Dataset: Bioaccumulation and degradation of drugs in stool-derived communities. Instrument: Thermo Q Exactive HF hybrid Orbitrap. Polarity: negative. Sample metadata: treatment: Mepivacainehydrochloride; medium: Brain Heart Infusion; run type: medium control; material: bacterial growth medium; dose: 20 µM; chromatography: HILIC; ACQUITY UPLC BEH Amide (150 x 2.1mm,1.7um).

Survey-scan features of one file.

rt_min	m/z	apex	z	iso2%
0.99	235.046	8.5e5	-	-
0.99	269.034	4.6e5	-	-
0.99	313.102	4.0e5	-	-
0.99	271.963	3.7e5	-	-
1.00	354.204	1.5e6	-	-
1.00	118.045	6.6e5	-	-
1.00	472.230	6.3e5	-	-
1.00	220.065	5.9e5	-	-
1.00	209.004	3.5e5	-	-
1.00	345.038	3.1e5	-	-
1.00	100.003	3.0e5	-	-
1.00	182.118	3.0e5	-	-
1.01	117.375	1.1e6	-	-
1.01	409.246	1.0e6	-	-
1.01	116.664	1.0e6	3	-
1.01	347.194	7.4e5	-	-
1.01	257.947	5.0e5	-	-
1.01	341.088	3.8e5	-	-
1.01	528.304	2.1e5	-	-
1.01	209.069	5.7e5	-	-
1.01	273.002	4.8e5	-	-
1.01	138.019	1.9e5	-	-
1.02	446.214	3.0e5	-	-
1.02	449.204	2.7e5	-	-
1.02	114.055	2.3e5	-	-
1.02	122.975	2.2e5	-	-
1.02	241.138	2.1e5	-	-
1.03	216.944	1.3e6	-	-
1.03	390.180	4.8e5	-	-
1.03	345.094	4.0e5	-	-
1.03	128.931	7.2e5	-	-
1.03	117.375	7.1e5	-	-
1.03	152.035	6.6e5	-	-
1.03	236.089	4.0e5	-	-
1.03	99.925	2.4e5	-	-
1.03	96.959	2.1e5	-	-
1.03	344.154	2.0e5	-	-
1.03	272.162	1.7e5	-	-
1.04	215.103	6.8e5	-	-
1.04	154.980	5.1e5	-	-
